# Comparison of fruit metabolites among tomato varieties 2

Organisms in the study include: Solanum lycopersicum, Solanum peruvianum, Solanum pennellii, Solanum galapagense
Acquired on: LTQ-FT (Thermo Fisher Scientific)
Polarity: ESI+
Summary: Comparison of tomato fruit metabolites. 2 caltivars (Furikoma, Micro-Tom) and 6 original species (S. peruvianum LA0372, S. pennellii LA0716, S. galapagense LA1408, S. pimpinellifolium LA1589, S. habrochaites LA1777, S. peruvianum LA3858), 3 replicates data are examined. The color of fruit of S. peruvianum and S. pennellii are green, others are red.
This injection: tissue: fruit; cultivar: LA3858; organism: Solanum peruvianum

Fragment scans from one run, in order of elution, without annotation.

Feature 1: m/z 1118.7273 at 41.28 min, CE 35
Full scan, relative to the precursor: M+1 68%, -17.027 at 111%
mz 610.3118 abund 100, mz 609.3207 abund 90, mz 1090.2798 abund 44, mz 449.3513 abund 23, mz 1081.5906 abund 22, mz 397.2891 abund 19, mz 838.8174 abund 18, mz 1074.5261 abund 16, mz 478.6899 abund 14, mz 920.6216 abund 9, mz 542.3246 abund 8.

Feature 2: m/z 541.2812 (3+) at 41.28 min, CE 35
mz 736.5519 abund 100, mz 491.3193 abund 14, mz 509.6943 abund 8, mz 525.7784 abund 5, mz 680.0731 abund 3, mz 497.6536 abund 2, mz 582.8199 abund 2.

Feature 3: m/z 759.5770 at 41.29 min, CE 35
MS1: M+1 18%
mz 496.3662 abund 100, mz 502.4073 abund 58, mz 738.1245 abund 44, mz 478.3892 abund 42, mz 497.4892 abund 40, mz 480.3452 abund 26, mz 257.7968 abund 24, mz 705.3777 abund 24, mz 642.2593 abund 21, mz 605.8223 abund 21, mz 715.7546 abund 18, mz 661.4182 abund 18, mz 575.5419 abund 13, mz 503.4150 abund 12, mz 606.4568 abund 11, mz 576.3397 abund 8, mz 662.2624 abund 7, mz 455.1258 abund 6, mz 574.6478 abund 4, mz 476.1486 abund 3.

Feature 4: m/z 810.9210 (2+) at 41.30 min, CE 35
mz 736.5571 abund 100, mz 680.0290 abund 57, mz 1164.5060 abund 20, mz 788.0607 abund 19, mz 722.5908 abund 16, mz 666.0342 abund 13, mz 1165.5570 abund 10, mz 737.3739 abund 10, mz 1221.5498 abund 9, mz 793.5334 abund 9, mz 1065.4028 abund 9, mz 728.0485 abund 6, mz 1066.4755 abund 6, mz 1222.5471 abund 5, mz 680.9312 abund 5, mz 994.5262 abund 5, mz 801.4938 abund 4, mz 723.4448 abund 3, mz 792.7382 abund 3, mz 308.1841 abund 3, mz 671.2534 abund 2, mz 456.2278 abund 2, mz 1166.5503 abund 2, mz 727.2839 abund 2.

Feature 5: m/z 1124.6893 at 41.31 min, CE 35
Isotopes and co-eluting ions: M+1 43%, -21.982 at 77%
mz 1066.6240 abund 100, mz 1065.6226 abund 43, mz 1106.6077 abund 23, mz 1105.7697 abund 12, mz 995.5682 abund 7, mz 1038.5566 abund 4, mz 1067.5079 abund 4, mz 1096.5719 abund 4, mz 994.5884 abund 4.

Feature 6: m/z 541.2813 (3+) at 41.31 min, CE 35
mz 736.5074 abund 100, mz 491.3889 abund 16, mz 509.6800 abund 11, mz 525.5340 abund 6, mz 679.8851 abund 5, mz 737.3887 abund 3, mz 582.7216 abund 3, mz 497.7100 abund 2.

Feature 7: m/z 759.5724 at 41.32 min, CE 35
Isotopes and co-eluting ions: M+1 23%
mz 478.4845 abund 100, mz 496.4011 abund 82, mz 502.3654 abund 43, mz 497.3365 abund 21, mz 610.9836 abund 21, mz 503.4128 abund 15, mz 481.3829 abund 12, mz 573.1917 abund 11, mz 383.9846 abund 11, mz 612.4937 abund 8, mz 479.3737 abund 7, mz 669.7167 abund 7, mz 575.2399 abund 6, mz 735.0154 abund 4, mz 619.3047 abund 3, mz 520.3635 abund 3.

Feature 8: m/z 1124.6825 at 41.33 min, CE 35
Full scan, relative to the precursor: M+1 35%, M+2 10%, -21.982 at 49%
mz 1066.6831 abund 100, mz 1106.5789 abund 26, mz 1065.8013 abund 19, mz 995.6134 abund 6, mz 1038.7455 abund 5, mz 1067.6312 abund 4, mz 1105.8317 abund 4, mz 1096.6903 abund 3, mz 994.8080 abund 3.

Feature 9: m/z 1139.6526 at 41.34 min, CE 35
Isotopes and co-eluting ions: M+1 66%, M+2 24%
mz 1081.5426 abund 100, mz 1121.5632 abund 38, mz 1010.5205 abund 4, mz 1053.5690 abund 3, mz 1082.5403 abund 3, mz 1111.6489 abund 3.

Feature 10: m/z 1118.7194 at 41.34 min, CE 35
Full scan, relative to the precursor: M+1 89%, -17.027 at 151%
mz 398.4039 abund 100, mz 609.4924 abund 91, mz 429.4683 abund 90, mz 839.5778 abund 57, mz 1059.1307 abund 57, mz 566.1515 abund 53, mz 594.6593 abund 36, mz 963.5432 abund 30, mz 610.2349 abund 21, mz 1100.2728 abund 21, mz 759.8276 abund 13, mz 510.3267 abund 12, mz 911.2646 abund 10, mz 681.2310 abund 7, mz 611.4955 abund 5.

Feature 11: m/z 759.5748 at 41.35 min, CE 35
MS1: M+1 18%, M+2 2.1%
mz 497.3175 abund 100, mz 496.3331 abund 91, mz 502.2806 abund 56, mz 520.5347 abund 55, mz 503.4692 abund 24, mz 574.7733 abund 21, mz 618.7065 abund 20, mz 478.1230 abund 17, mz 419.4480 abund 17, mz 249.8194 abund 13, mz 327.2977 abund 11, mz 518.1027 abund 6, mz 430.4783 abund 6, mz 480.2189 abund 4, mz 540.4114 abund 4.

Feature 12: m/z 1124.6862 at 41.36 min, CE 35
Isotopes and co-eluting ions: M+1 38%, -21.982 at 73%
mz 1066.6051 abund 100, mz 1065.6208 abund 59, mz 1106.5986 abund 26, mz 1105.6522 abund 13, mz 995.5712 abund 7, mz 994.5376 abund 4, mz 1038.5947 abund 4, mz 1096.6748 abund 3, mz 1095.6223 abund 2.

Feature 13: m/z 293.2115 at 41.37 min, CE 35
mz 275.1917 abund 100, mz 171.1733 abund 13, mz 257.2451 abund 5, mz 169.1382 abund 4.

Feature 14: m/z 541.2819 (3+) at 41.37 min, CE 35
mz 736.5895 abund 100, mz 491.4099 abund 13, mz 509.7655 abund 9, mz 525.7192 abund 5, mz 680.0730 abund 5, mz 497.8790 abund 4, mz 582.9294 abund 3.

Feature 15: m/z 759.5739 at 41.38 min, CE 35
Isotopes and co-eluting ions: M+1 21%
mz 502.3798 abund 100, mz 496.3212 abund 57, mz 520.0641 abund 42, mz 497.3940 abund 42, mz 478.2214 abund 22, mz 443.3174 abund 20, mz 575.5591 abund 16, mz 503.5589 abund 15, mz 736.8677 abund 14, mz 741.2144 abund 10, mz 479.3552 abund 8, mz 446.1934 abund 8, mz 481.4365 abund 8, mz 429.1166 abund 6, mz 704.8666 abund 5, mz 615.1725 abund 4, mz 618.8630 abund 3, mz 521.0121 abund 3, mz 294.0834 abund 2.

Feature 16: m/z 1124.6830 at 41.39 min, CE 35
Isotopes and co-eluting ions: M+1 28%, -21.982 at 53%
mz 1066.6562 abund 100, mz 1065.7328 abund 41, mz 1106.6552 abund 24, mz 1105.7375 abund 9, mz 995.6108 abund 7, mz 1096.6564 abund 4, mz 994.7644 abund 4, mz 1067.6692 abund 3, mz 1038.6855 abund 3, mz 1062.7332 abund 2, mz 864.3910 abund 2.

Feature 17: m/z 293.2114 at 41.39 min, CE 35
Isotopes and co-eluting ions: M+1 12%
mz 275.1580 abund 100, mz 171.0972 abund 12, mz 169.1671 abund 4, mz 257.2596 abund 4, mz 123.1193 abund 2.

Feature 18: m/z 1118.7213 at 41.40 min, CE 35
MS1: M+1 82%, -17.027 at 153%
mz 610.4181 abund 100, mz 990.3359 abund 28, mz 609.3315 abund 27, mz 810.2103 abund 26, mz 948.2312 abund 25, mz 429.5259 abund 18, mz 449.0978 abund 12, mz 822.7222 abund 11, mz 724.7815 abund 9, mz 1064.6421 abund 7, mz 580.5460 abund 6, mz 1030.4069 abund 4, mz 848.3965 abund 4, mz 1029.6084 abund 3, mz 872.6082 abund 3.

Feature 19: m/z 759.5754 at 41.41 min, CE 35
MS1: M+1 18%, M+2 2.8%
mz 497.3390 abund 100, mz 502.3116 abund 69, mz 496.4029 abund 65, mz 503.3851 abund 61, mz 478.2460 abund 45, mz 575.4677 abund 33, mz 449.3091 abund 20, mz 576.6124 abund 19, mz 739.5240 abund 13, mz 602.4203 abund 11, mz 282.2211 abund 11, mz 535.4710 abund 10, mz 742.4990 abund 9, mz 341.2829 abund 8, mz 405.7147 abund 6, mz 574.4814 abund 3.

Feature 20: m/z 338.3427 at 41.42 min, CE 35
mz 321.2730 abund 100, mz 303.3480 abund 73, mz 268.2953 abund 6, mz 240.2348 abund 6, mz 135.1345 abund 5, mz 219.2157 abund 3, mz 109.1492 abund 3, mz 205.2450 abund 3, mz 207.1375 abund 3, mz 123.1036 abund 3, mz 170.1701 abund 3, mz 167.0985 abund 2.

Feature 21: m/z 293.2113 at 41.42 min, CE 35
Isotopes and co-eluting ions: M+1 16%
mz 275.2174 abund 100, mz 171.0588 abund 14, mz 257.2728 abund 5, mz 169.1429 abund 4, mz 123.1496 abund 3, mz 125.0881 abund 3.

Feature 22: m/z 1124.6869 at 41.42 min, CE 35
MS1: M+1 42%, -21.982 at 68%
mz 1066.5791 abund 100, mz 1065.5775 abund 31, mz 1106.5927 abund 25, mz 1105.5796 abund 6, mz 995.5842 abund 6, mz 1096.7815 abund 4, mz 1038.6091 abund 4, mz 1067.7015 abund 3, mz 994.5452 abund 2, mz 899.4360 abund 2.

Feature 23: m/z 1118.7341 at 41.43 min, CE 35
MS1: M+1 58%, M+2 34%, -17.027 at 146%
mz 610.4154 abund 100, mz 429.5006 abund 75, mz 609.3243 abund 46, mz 578.5319 abund 31, mz 1018.7168 abund 25, mz 921.7529 abund 19, mz 950.1100 abund 19, mz 430.4562 abund 18, mz 448.2971 abund 17, mz 1010.1815 abund 17, mz 916.5037 abund 11, mz 795.5787 abund 8, mz 920.9424 abund 6.

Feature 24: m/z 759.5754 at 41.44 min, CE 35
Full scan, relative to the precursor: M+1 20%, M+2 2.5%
mz 496.4348 abund 100, mz 502.3142 abund 46, mz 746.7568 abund 21, mz 503.5635 abund 17, mz 478.8740 abund 17, mz 497.3954 abund 15, mz 478.0467 abund 12, mz 521.7626 abund 11, mz 574.9551 abund 11, mz 331.2599 abund 10, mz 419.2275 abund 9, mz 479.7739 abund 9, mz 609.1682 abund 4, mz 519.6716 abund 4, mz 505.4765 abund 4, mz 579.3221 abund 4.

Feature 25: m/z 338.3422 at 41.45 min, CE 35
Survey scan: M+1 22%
mz 321.3357 abund 100, mz 303.3366 abund 77, mz 240.2243 abund 8, mz 254.2595 abund 8, mz 282.2731 abund 7, mz 268.3145 abund 6, mz 163.1761 abund 5, mz 205.1950 abund 5, mz 135.1242 abund 4, mz 219.2453 abund 4, mz 156.1561 abund 4, mz 121.0791 abund 3, mz 184.1733 abund 3, mz 170.1808 abund 3, mz 223.2693 abund 3, mz 233.1853 abund 2, mz 142.0913 abund 2, mz 195.1882 abund 2.

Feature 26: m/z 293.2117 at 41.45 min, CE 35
mz 275.2308 abund 100, mz 171.0752 abund 12, mz 257.2411 abund 4, mz 169.0244 abund 4.

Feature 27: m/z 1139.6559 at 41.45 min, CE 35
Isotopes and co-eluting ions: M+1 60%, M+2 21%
mz 1081.5841 abund 100, mz 1121.5889 abund 40, mz 1010.5234 abund 4, mz 1082.6617 abund 3, mz 1053.5654 abund 3, mz 1111.5514 abund 2.

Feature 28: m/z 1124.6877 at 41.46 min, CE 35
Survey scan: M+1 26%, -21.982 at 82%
mz 1066.6350 abund 100, mz 1106.5833 abund 27, mz 1065.7157 abund 19, mz 995.5043 abund 7, mz 1038.6594 abund 5, mz 1105.8401 abund 3, mz 1096.5519 abund 3, mz 1067.5786 abund 3.

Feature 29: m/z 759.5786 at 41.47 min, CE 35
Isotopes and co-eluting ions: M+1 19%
mz 503.3810 abund 100, mz 496.5098 abund 91, mz 478.4375 abund 73, mz 502.4764 abund 67, mz 576.5399 abund 35, mz 479.3770 abund 32, mz 521.2759 abund 31, mz 735.6653 abund 29, mz 497.3190 abund 19, mz 443.4160 abund 17, mz 661.5368 abund 13, mz 608.7674 abund 13, mz 248.8722 abund 6, mz 574.2927 abund 6, mz 657.3613 abund 5, mz 520.0010 abund 4.

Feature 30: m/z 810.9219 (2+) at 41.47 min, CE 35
mz 736.5290 abund 100, mz 680.0511 abund 50, mz 788.1299 abund 18, mz 1164.5402 abund 18, mz 737.3554 abund 13, mz 722.6060 abund 12, mz 666.0924 abund 11, mz 1165.5862 abund 10, mz 1221.5138 abund 8, mz 1065.4589 abund 8, mz 793.1744 abund 7, mz 681.0362 abund 6, mz 1222.5104 abund 5, mz 727.7258 abund 5, mz 793.9391 abund 5, mz 1066.5845 abund 4, mz 994.3511 abund 3, mz 801.5721 abund 3, mz 555.2460 abund 3, mz 788.9615 abund 3, mz 308.2305 abund 2, mz 995.4598 abund 2, mz 780.2427 abund 2.
